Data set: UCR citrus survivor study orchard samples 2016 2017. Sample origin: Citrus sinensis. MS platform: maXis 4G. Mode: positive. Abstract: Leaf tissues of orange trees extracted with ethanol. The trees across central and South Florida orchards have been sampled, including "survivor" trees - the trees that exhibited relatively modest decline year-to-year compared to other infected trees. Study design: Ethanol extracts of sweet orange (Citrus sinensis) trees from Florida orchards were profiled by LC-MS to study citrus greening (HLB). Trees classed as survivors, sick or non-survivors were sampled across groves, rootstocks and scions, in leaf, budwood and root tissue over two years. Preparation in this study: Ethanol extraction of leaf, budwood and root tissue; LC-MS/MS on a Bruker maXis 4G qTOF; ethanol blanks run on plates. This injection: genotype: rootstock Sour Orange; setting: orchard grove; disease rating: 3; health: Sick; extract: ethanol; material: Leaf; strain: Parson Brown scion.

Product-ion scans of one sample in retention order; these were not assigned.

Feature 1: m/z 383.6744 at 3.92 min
177.0619 [1]
202.0667 [1]
212.0147 [1]
212.0966 [1]
231.0687 [1]
239.1026 [1]
281.1338 [1]
288.1497 [1]
298.1261 [1]
304.1286 [2]
313.1318 [1]
318.0755 [1]
326.1524 [1]
340.1608 [1]
352.6602 [1]
354.6680 [1]
355.1741 [1]
360.6672 [1]
361.1684 [1]
368.6701 [7]
369.1698 [2]
369.6700 [1]
370.1800 [2]
374.6700 [11]
375.1721 [4]
375.6770 [1]
376.6791 [1]
383.6751 [100]

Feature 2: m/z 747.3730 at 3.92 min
121.0645 [10]
304.2066 [12]
337.1060 [13]
368.6797 [11]
369.1626 [10]
369.6748 [15]
374.6676 [12]
383.6763 [100]
384.1751 [72]
384.6779 [20]
385.6717 [12]
428.2226 [12]
524.2518 [14]
571.4728 [10]
594.2378 [10]
600.2665 [12]
609.3060 [12]
668.6481 [14]
692.3667 [19]
698.4929 [10]
720.3554 [18]
721.4194 [11]
722.3892 [20]
723.3972 [10]
728.4160 [13]
732.3684 [31]
733.3800 [15]
747.3711 [77]

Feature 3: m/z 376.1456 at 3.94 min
130.0641 [14]
131.0657 [1]
132.0914 [1]
147.0396 [1]
154.0223 [1]
170.0598 [3]
172.0776 [1]
176.0538 [1]
184.0669 [1]
205.0814 [1]
218.9687 [1]
240.0725 [1]
243.0529 [1]
261.0505 [1]
264.0045 [1]
268.0954 [1]
288.0855 [1]
301.1068 [1]
305.8289 [1]
312.1185 [2]
322.1114 [1]
325.0936 [1]
331.0775 [1]
342.4017 [1]
362.1435 [1]
369.1534 [1]
373.0475 [1]
376.1453 [100]

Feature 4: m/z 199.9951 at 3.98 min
140.9608 [14]
143.0088 [12]
157.9987 [35]
158.9354 [8]
158.9683 [17]
175.9646 [9]
176.0125 [21]
176.9795 [48]
177.0135 [9]
181.0017 [19]
183.1457 [14]
193.9796 [14]
194.9858 [19]
197.0498 [14]
199.9911 [100]

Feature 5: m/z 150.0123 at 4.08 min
105.0321 [9]
108.9573 [10]
109.0672 [8]
128.0133 [9]
132.0073 [16]
135.0014 [13]
150.0118 [100]

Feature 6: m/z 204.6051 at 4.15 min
101.0284 [16]
114.9728 [12]
123.0365 [20]
133.0407 [13]
141.0716 [15]
155.0007 [9]
160.0157 [11]
161.0418 [10]
163.0057 [9]
164.1098 [5]
166.0829 [11]
166.9283 [5]
167.0674 [22]
170.0434 [13]
173.9761 [8]
174.0146 [8]
175.0692 [14]
175.0951 [13]
178.0586 [33]
179.0208 [9]
181.0387 [12]
184.1034 [10]
185.0376 [7]
187.0329 [12]
193.0989 [100]
202.1012 [65]

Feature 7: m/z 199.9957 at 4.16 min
106.9170 [17]
117.9545 [15]
154.9838 [20]
155.9729 [10]
156.0244 [15]
158.0058 [49]
158.9305 [11]
158.9687 [6]
167.0150 [7]
167.1384 [12]
168.0417 [17]
170.0605 [13]
171.0685 [10]
175.9732 [25]
176.0127 [19]
176.9789 [18]
177.9759 [11]
178.0555 [13]
181.9828 [21]
182.0786 [10]
185.0444 [29]
194.0535 [19]
194.9913 [24]
199.9958 [100]

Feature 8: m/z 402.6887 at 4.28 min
105.0403 [5]
130.0604 [9]
163.0017 [6]
178.0551 [4]
188.9975 [4]
227.0872 [4]
232.0346 [5]
254.0779 [4]
269.0316 [4]
274.1215 [4]
289.9982 [7]
298.1530 [4]
339.1505 [6]
339.6554 [5]
340.1330 [7]
341.1542 [5]
345.8939 [8]
348.1242 [5]
351.2637 [5]
353.6739 [5]
371.1177 [4]
380.1680 [4]
388.7003 [6]
389.2058 [4]
389.8709 [5]
395.0049 [4]
398.1761 [4]
402.6896 [100]

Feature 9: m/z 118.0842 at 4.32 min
96.9862 [10]
113.9633 [9]
118.0843 [100]

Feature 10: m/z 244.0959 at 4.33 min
101.0616 [12]
111.0418 [11]
131.0456 [19]
140.0352 [20]
159.0384 [7]
175.9529 [11]
182.0382 [10]
185.0095 [8]
185.1472 [9]
187.0333 [7]
187.0971 [8]
188.0340 [8]
189.0515 [29]
190.0529 [7]
195.0589 [20]
201.0586 [11]
203.0215 [10]
203.9592 [15]
209.9564 [13]
210.0712 [12]
210.1023 [8]
215.0768 [19]
216.0301 [8]
216.9239 [7]
221.0286 [13]
224.0799 [28]
230.9285 [21]
244.0960 [100]

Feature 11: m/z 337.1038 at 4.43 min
130.8862 [7]
188.0383 [7]
189.0632 [7]
203.9703 [8]
221.8964 [6]
247.8910 [7]
248.9330 [6]
256.9896 [6]
260.9040 [8]
268.0009 [8]
276.9175 [7]
290.1348 [7]
294.9158 [10]
297.8761 [5]
303.9267 [8]
312.8503 [4]
312.9280 [26]
313.9277 [5]
314.9211 [7]
317.0830 [5]
317.9314 [7]
322.9868 [5]
324.0978 [8]
335.1739 [7]
335.2045 [6]
337.1005 [100]

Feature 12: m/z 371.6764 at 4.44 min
144.0432 [4]
179.1637 [4]
187.0222 [4]
194.0684 [4]
204.8842 [4]
220.0721 [6]
231.0928 [4]
257.1256 [5]
258.1185 [6]
261.1268 [4]
284.1252 [4]
312.0938 [5]
312.8933 [4]
319.9113 [4]
326.6559 [5]
327.1671 [4]
327.6536 [6]
328.1522 [7]
330.0749 [5]
337.1090 [4]
349.6628 [17]
350.1679 [5]
360.0563 [5]
360.0859 [5]
368.2641 [5]
368.8882 [5]
369.1795 [6]
371.6756 [100]

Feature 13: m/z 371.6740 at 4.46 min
110.0333 [5]
166.0784 [5]
177.0534 [6]
180.0306 [6]
206.1004 [8]
212.1075 [5]
213.0916 [6]
216.8666 [6]
243.0882 [5]
261.1086 [5]
262.1321 [5]
265.1212 [5]
275.1060 [6]
278.0790 [5]
280.1439 [6]
303.3641 [5]
308.1276 [5]
311.7896 [5]
314.1512 [5]
319.1277 [6]
320.1309 [6]
328.0887 [8]
328.1376 [11]
349.6729 [7]
350.1596 [8]
356.0961 [5]
356.8857 [5]
371.6751 [100]

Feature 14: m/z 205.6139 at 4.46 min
81.0686 [11]
103.0218 [12]
116.0289 [10]
130.0716 [9]
137.0729 [8]
141.0690 [10]
143.9963 [12]
150.0560 [11]
153.0693 [9]
154.0780 [10]
155.0889 [7]
157.0163 [8]
157.0849 [11]
163.0061 [7]
163.9403 [11]
176.0944 [38]
179.0981 [9]
183.1430 [8]
185.1008 [49]
188.0668 [9]
189.0736 [4]
190.0645 [15]
194.1040 [63]
203.0857 [8]
203.1104 [100]
204.1134 [8]

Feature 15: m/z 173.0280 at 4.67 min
88.0155 [14]
127.0719 [10]
131.9292 [22]
131.9983 [6]
144.0025 [15]
148.0171 [14]
148.9716 [5]
150.0125 [100]
152.0204 [14]
155.0848 [8]
156.9573 [10]
162.0067 [12]

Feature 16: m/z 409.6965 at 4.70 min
130.0648 [7]
140.0591 [1]
177.0456 [1]
222.1198 [1]
230.0885 [2]
240.0645 [1]
243.1028 [2]
256.0642 [2]
315.1426 [1]
331.6617 [1]
338.1571 [1]
339.1523 [2]
342.2149 [2]
345.1593 [2]
360.1812 [2]
360.6801 [2]
367.1833 [1]
368.1814 [1]
368.8704 [1]
371.0710 [1]
387.3544 [1]
388.8880 [2]
395.7048 [3]
396.7061 [1]
400.6978 [2]
401.1931 [1]
404.4905 [2]
409.6966 [100]

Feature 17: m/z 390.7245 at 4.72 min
86.0959 [100]
87.1020 [12]
90.9761 [20]
125.0679 [27]
163.0379 [12]
200.1006 [12]
256.1380 [19]
269.9159 [15]
272.1793 [16]
273.0330 [11]
284.1376 [12]
303.8033 [13]
309.0195 [11]
319.6852 [10]
329.8837 [26]
330.8800 [10]
332.1685 [10]
339.8873 [12]
349.9194 [12]
350.1520 [11]
350.8940 [12]
351.6963 [13]
351.9698 [10]
353.6674 [12]
355.7009 [11]
358.8933 [12]
362.2088 [14]
362.6990 [15]

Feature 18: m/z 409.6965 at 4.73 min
86.0935 [1]
130.0645 [9]
131.0651 [1]
170.0580 [2]
254.1312 [1]
255.0711 [1]
267.1181 [1]
285.1224 [1]
304.1395 [1]
325.0810 [1]
330.1606 [1]
336.1614 [1]
338.1729 [1]
339.1241 [1]
339.1704 [1]
343.7558 [1]
344.1819 [1]
345.1652 [1]
352.8703 [1]
360.1835 [2]
374.1746 [1]
374.6776 [1]
387.1999 [1]
390.8450 [1]
395.7017 [3]
396.2121 [1]
400.7000 [1]
409.6964 [100]

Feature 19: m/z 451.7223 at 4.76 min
211.0945 [4]
213.0444 [4]
229.0636 [4]
277.0588 [4]
315.6711 [4]
347.0719 [6]
353.1762 [4]
360.8802 [5]
366.4194 [5]
372.8985 [4]
375.9034 [5]
378.3632 [5]
378.8472 [5]
387.3626 [4]
388.8711 [4]
388.8849 [5]
399.3295 [4]
406.8632 [5]
409.6846 [4]
413.3415 [4]
414.8664 [4]
426.8336 [4]
430.1996 [5]
433.8211 [4]
437.7259 [10]
445.9519 [4]
449.7119 [5]
451.7273 [100]

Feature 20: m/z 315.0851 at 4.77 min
123.0766 [3]
136.0125 [6]
136.0467 [5]
136.9338 [5]
149.0582 [24]
166.9562 [3]
177.1294 [4]
181.0528 [5]
198.9513 [4]
214.9243 [4]
216.0645 [5]
249.0512 [5]
254.0556 [8]
259.0822 [4]
271.0596 [4]
281.9713 [4]
282.0495 [16]
283.0058 [4]
283.0593 [4]
293.9031 [6]
295.0290 [4]
295.1959 [5]
300.0664 [5]
302.0840 [4]
304.0180 [4]
313.1447 [4]
313.2257 [4]
315.0823 [100]

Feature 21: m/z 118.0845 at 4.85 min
116.9748 [4]
117.0371 [5]
118.0853 [100]
118.1157 [4]

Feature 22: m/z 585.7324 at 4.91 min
130.0643 [17]
170.0580 [3]
242.0431 [4]
291.3414 [4]
308.1065 [4]
338.8795 [3]
347.0528 [4]
358.1453 [4]
378.1398 [4]
397.0974 [3]
400.9449 [4]
411.1083 [4]
449.6811 [3]
458.6913 [5]
468.9307 [3]
484.1727 [5]
493.1788 [5]
508.2155 [4]
537.2322 [7]
538.1033 [4]
559.7823 [4]
571.0272 [3]
572.2394 [3]
578.7327 [4]
583.0312 [4]
584.1194 [4]
584.1989 [4]
585.7277 [100]

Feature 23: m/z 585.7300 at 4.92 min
130.0638 [6]
159.0888 [6]
194.0466 [4]
243.0514 [5]
252.0356 [6]
254.0414 [6]
284.0890 [5]
342.1631 [5]
350.9218 [5]
368.0063 [7]
379.6599 [4]
382.1496 [6]
401.6708 [4]
412.0561 [4]
414.0832 [4]
450.0677 [4]
451.1713 [5]
463.8312 [5]
478.6867 [5]
507.6901 [5]
519.4288 [5]
524.4267 [4]
525.7941 [4]
526.5042 [4]
550.2362 [5]
555.2486 [5]
574.8446 [5]
585.7333 [100]

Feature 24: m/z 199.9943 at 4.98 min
84.9597 [8]
119.9608 [12]
120.9523 [7]
125.0016 [32]
140.9579 [12]
152.9498 [8]
157.9994 [14]
158.9611 [7]
160.9994 [11]
166.0039 [10]
175.9615 [8]
176.0114 [49]
176.0814 [12]
176.9773 [29]
180.9418 [9]
181.9825 [14]
185.0378 [10]
194.9940 [8]
199.9963 [100]

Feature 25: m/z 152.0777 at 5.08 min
88.0622 [14]
90.9761 [25]
114.0408 [28]
121.0652 [26]
128.0173 [25]
129.0604 [100]
134.9390 [26]
138.0198 [56]
138.0656 [21]
139.1732 [40]
141.0216 [30]
143.0718 [12]
146.0271 [15]

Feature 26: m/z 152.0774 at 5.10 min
84.9564 [34]
101.0290 [45]
106.0109 [28]
108.0381 [38]
111.9679 [39]
114.0387 [41]
118.8653 [17]
124.0089 [26]
124.0567 [42]
128.0200 [37]
129.0266 [100]
129.0596 [88]
135.0128 [33]
138.0636 [38]
143.0755 [99]
146.0243 [22]
149.0621 [34]
150.0749 [39]
152.0801 [49]

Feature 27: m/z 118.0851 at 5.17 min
95.0328 [12]
102.0096 [7]
118.0831 [100]

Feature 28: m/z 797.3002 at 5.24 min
395.1657 [100]
396.1689 [20]
425.1172 [20]
426.1257 [4]

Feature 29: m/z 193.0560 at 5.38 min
114.9721 [10]
128.0155 [9]
129.0644 [13]
135.0441 [27]
153.0708 [10]
155.0797 [17]
161.0430 [7]
164.0360 [10]
168.0582 [12]
170.0402 [100]
179.0428 [24]
182.0518 [10]
184.0851 [5]
185.0574 [18]
188.9377 [10]
188.9686 [18]
191.1771 [14]
193.0564 [43]

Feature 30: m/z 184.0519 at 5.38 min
97.9678 [6]
129.0611 [13]
131.9680 [11]
141.9553 [8]
143.0189 [11]
152.0628 [8]
156.1376 [25]
159.9673 [61]
161.0368 [14]
162.0307 [12]
168.0956 [11]
170.0414 [100]
170.0847 [14]
178.9364 [8]
178.9905 [5]
179.0377 [22]
182.0481 [11]
